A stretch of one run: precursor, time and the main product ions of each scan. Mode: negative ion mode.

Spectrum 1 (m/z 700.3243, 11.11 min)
312.292   0.09;
641.573   1.00;
642.578   0.28

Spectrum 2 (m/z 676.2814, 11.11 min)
126.906   0.66;
363.189   1.00;
674.520   0.68

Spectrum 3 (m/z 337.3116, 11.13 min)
337.310   1.00

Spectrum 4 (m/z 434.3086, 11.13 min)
139.021   0.80;
312.289   0.80;
337.312   1.00;
338.307   0.53;
355.228   0.46

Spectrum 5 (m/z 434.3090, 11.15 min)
139.022   0.97;
312.288   1.00;
313.294   0.65;
337.314   0.76

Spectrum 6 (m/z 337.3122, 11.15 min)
337.298   0.32;
337.311   1.00

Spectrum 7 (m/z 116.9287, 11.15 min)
100.926   0.42;
116.929   1.00

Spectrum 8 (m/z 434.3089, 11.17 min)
139.021   0.40;
312.290   1.00;
337.315   0.17

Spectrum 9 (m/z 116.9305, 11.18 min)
100.926   0.31;
116.929   1.00

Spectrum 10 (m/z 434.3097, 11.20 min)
139.021   1.00;
312.292   0.96;
337.314   0.32

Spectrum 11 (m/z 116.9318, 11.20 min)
100.926   0.50;
116.928   1.00

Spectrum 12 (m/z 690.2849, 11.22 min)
136.890   0.10;
284.261   0.43;
285.270   0.08;
312.292   0.15;
642.576   1.00;
643.580   0.37;
644.575   0.12;
671.284   0.09

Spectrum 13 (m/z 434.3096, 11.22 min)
116.928   0.75;
139.019   0.58;
195.940   0.37;
312.292   1.00;
337.305   0.38

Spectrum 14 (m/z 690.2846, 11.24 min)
136.889   0.15;
139.023   0.12;
218.988   0.18;
284.263   0.60;
484.312   0.12;
641.578   0.26;
642.543   0.25;
642.576   1.00;
643.579   0.53;
644.578   0.33;
645.519   0.14;
646.526   0.12

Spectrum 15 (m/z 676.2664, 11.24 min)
241.220   1.00;
284.264   0.93;
602.457   0.88

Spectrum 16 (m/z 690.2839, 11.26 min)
134.895   0.12;
136.901   0.08;
284.260   1.00;
285.263   0.29;
642.575   0.88;
643.581   0.24;
644.574   0.16

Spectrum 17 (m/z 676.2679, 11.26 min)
116.929   0.95;
284.261   1.00

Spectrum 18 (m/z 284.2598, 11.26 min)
221.069   1.00

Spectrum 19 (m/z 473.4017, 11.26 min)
219.088   1.00;
387.275   0.85

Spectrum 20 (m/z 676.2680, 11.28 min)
284.258   1.00

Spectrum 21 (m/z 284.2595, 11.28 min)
221.068   1.00

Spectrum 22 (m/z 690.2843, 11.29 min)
136.892   0.06;
284.260   1.00;
285.264   0.15;
462.415   0.05;
463.219   0.04;
486.216   0.04;
487.242   0.06;
642.579   0.38;
643.543   0.05;
643.572   0.19;
644.576   0.05

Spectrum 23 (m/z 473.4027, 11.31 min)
116.930   0.58;
219.089   0.69;
242.237   0.86;
387.273   1.00;
387.279   0.74

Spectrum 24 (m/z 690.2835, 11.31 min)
284.259   1.00;
285.262   0.21;
286.264   0.04;
458.386   0.05;
642.575   0.24;
643.573   0.10

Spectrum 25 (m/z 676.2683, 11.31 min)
126.903   1.00;
129.063   0.69;
617.472   0.82

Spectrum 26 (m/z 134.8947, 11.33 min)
134.895   1.00

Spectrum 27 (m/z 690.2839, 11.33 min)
284.260   1.00;
285.262   0.14;
642.576   0.14;
643.576   0.07

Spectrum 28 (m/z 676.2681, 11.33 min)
136.888   1.00;
363.181   0.74

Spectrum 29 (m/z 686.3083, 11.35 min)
134.894   0.15;
312.290   0.09;
476.279   0.08;
641.574   1.00;
642.577   0.29

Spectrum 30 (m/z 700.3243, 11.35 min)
312.291   0.17;
313.294   0.05;
476.276   0.04;
516.285   0.05;
641.573   1.00;
642.577   0.35

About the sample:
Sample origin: Asparagopsis taxiformis
Instrument: Bruker timsTOF
Sampling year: 2022
Material: gametophyte thalli
Extract: crude extract
Time: Fall
This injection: fractiontype: Crude
Title: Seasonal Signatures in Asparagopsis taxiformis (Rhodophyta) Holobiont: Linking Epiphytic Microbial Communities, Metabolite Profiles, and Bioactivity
